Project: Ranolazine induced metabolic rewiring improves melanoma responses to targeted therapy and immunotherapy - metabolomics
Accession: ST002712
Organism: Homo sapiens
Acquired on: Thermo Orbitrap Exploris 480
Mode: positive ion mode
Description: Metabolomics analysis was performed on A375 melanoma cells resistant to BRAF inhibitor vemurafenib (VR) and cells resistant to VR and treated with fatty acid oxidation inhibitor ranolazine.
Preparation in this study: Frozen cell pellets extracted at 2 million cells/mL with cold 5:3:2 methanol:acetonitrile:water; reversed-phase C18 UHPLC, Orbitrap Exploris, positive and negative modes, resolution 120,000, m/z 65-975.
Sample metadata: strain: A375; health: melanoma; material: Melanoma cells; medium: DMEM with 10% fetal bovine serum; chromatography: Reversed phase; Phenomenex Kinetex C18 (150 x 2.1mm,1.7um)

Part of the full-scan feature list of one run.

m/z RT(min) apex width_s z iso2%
719.578 3.33 5.5e4 3 - -
123.079 3.33 8.2e5 3 1 3
122.071 3.33 3.0e5 2 1 -
96.068 3.33 2.4e5 2 - -
136.087 3.33 2.0e5 5 - -
161.082 3.33 1.8e5 4 1 -
125.090 3.33 1.6e5 4 - -
82.053 3.33 1.3e5 3 - -
135.079 3.33 1.3e5 3 - -
160.074 3.33 1.1e5 2 - -
175.098 3.33 1.1e5 2 - -
100.059 3.33 9.6e4 3 - -
72.044 3.33 9.3e4 4 - -
108.068 3.33 8.8e4 4 - -
68.049 3.33 8.1e4 2 - -
79.029 3.33 8.1e4 15 - -
200.093 3.34 7.0e4 4 - -
159.067 3.34 4.5e4 3 - -
100.063 3.34 1.8e5 3 - -
376.342 3.34 7.5e4 2 - -
341.305 3.35 8.5e5 3 1 -
741.613 3.35 5.2e4 3 - -
383.304 3.35 4.4e4 3 - -
267.268 3.35 8.9e4 5 - -
76.039 3.36 6.4e4 4 - -
146.980 3.38 2.6e5 2 - -
381.131 3.38 5.5e4 6 - -
728.520 3.38 1.6e5 22 1 -
714.214 3.38 4.9e4 12 - -
110.020 3.40 4.0e5 5 - -
331.284 3.40 1.2e5 5 - -
180.124 3.40 6.4e4 2 - -
175.098 3.41 7.2e4 2 - -
146.980 3.41 3.5e5 3 1 -
400.379 3.41 6.0e4 11 - -
123.079 3.43 8.5e5 4 - -
128.118 3.43 7.1e5 1 - -
163.098 3.43 6.4e5 3 - -
97.076 3.43 6.0e5 4 - -
111.092 3.43 4.1e5 4 - -
